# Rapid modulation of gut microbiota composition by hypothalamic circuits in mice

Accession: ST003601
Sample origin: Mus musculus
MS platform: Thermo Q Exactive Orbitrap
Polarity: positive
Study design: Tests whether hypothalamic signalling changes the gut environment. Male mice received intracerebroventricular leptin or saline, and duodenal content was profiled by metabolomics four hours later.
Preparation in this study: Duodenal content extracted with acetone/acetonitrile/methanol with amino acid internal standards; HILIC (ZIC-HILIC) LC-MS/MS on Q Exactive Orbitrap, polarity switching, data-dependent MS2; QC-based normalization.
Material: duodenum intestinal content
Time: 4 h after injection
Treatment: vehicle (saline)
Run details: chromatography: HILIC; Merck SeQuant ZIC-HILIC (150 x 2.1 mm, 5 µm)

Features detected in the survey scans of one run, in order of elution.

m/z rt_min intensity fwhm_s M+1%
866.6251 6.44 1.8e5 13 -
100.1120 6.44 1.4e5 20 -
159.0763 6.44 6.5e4 13 -
180.0878 6.44 4.0e4 49 -
172.0967 6.44 3.9e4 13 -
337.2730 6.44 3.7e4 26 -
786.5991 6.44 3.6e4 30 -
138.0661 6.44 2.8e4 56 -
181.0970 6.44 2.8e4 56 -
130.5332 6.44 2.8e4 82 -
442.3525 6.50 1.3e6 10 29
400.2688 6.50 1.1e6 13 -
130.1590 6.50 9.7e5 20 -
60.0447 6.50 7.7e5 23 -
358.2694 6.50 6.6e5 13 19
166.0531 6.50 6.0e5 13 -
274.1831 6.50 2.5e5 13 -
241.1213 6.50 2.3e5 13 -
317.2148 6.50 2.3e5 13 -
126.0218 6.50 1.7e5 13 -
412.2689 6.50 1.3e5 16 -
330.2271 6.50 6.9e4 16 -
790.5373 6.55 5.9e5 13 46
780.5883 6.55 4.5e5 20 54
414.3210 6.55 4.0e5 13 -
216.1593 6.55 1.9e5 17 -
359.1917 6.55 1.7e5 13 -
203.1389 6.55 1.5e5 13 -
547.3408 6.55 1.2e5 17 -
398.2537 6.55 9.5e4 13 -
316.2224 6.55 6.7e4 13 -
182.0811 6.55 3.8e4 94 -
766.5369 6.61 1.6e6 13 47
416.3366 6.61 1.5e6 13 26
412.3056 6.61 2.9e5 20 -
386.2894 6.61 2.1e5 17 -
92.0026 6.61 1.3e5 26 -
782.5665 6.61 1.2e5 13 -
83.0507 6.61 1.1e5 26 -
806.6031 6.61 8.5e4 20 56
808.6179 6.61 4.6e4 20 -
764.5219 6.66 1.7e6 10 50
782.6030 6.66 2.5e5 17 48
384.2737 6.66 2.4e5 17 23
754.5359 6.66 1.7e5 10 -
83.0689 6.66 7.2e4 46 -
131.0532 6.66 3.0e4 26 -
140.0706 6.66 2.9e4 13 -
700.5268 6.72 5.3e5 13 -
298.1142 6.72 3.8e5 13 -
728.5573 6.72 2.7e5 13 40
388.3052 6.72 2.2e5 23 -
796.5835 6.72 1.8e5 17 37
83.0673 6.72 1.2e5 43 -
738.5056 6.72 1.1e5 13 -
372.2374 6.72 8.9e4 13 -
455.3219 6.72 5.2e4 33 -
153.0406 6.72 3.9e4 13 -
185.0919 6.72 3.1e4 23 -
83.0811 6.77 3.7e5 16 -
702.5406 6.77 9.3e4 13 -
99.0804 6.77 9.3e4 23 -
142.1226 6.83 1.0e6 19 15
130.1590 6.83 5.8e5 20 -
730.5363 6.83 3.3e5 13 -
443.3229 6.83 1.7e5 16 -
730.5717 6.83 9.8e4 16 -
603.5226 6.83 5.6e4 13 -
758.6033 6.83 4.4e4 16 -
154.0861 6.88 1.2e6 13 -
772.5835 6.88 5.6e5 13 51
174.1237 6.88 4.5e5 10 -
593.3330 6.88 3.4e5 10 -
534.3451 6.88 1.8e5 29 -
203.1389 6.88 1.7e5 19 -
501.2880 6.88 5.5e4 26 -
202.1437 6.93 8.0e5 10 -
279.1700 6.93 5.8e5 10 -
216.1593 6.93 3.9e5 13 -
880.5882 6.93 1.2e5 13 -
186.1488 6.93 4.5e4 19 -
344.2538 6.99 7.1e5 23 19
128.1069 6.99 6.6e5 23 10
92.0031 6.99 8.2e4 22 -
171.0763 6.99 6.1e4 78 -
129.0730 6.99 5.3e4 39 -
156.0766 6.99 3.3e4 19 -
331.2832 6.99 3.0e4 29 -
228.1339 6.99 2.9e4 16 -
462.2664 7.04 9.9e5 23 24
536.3248 7.04 8.1e5 26 19
133.3296 7.04 2.5e5 26 -
101.0709 7.04 1.5e5 107 -
302.1958 7.04 1.1e5 29 -
533.6516 7.04 9.9e4 26 -
532.9920 7.04 8.1e4 29 -
133.5803 7.04 7.5e4 23 -
226.6581 7.04 7.5e4 26 -
576.3297 7.04 5.9e4 26 -
87.0552 7.04 5.1e4 65 -
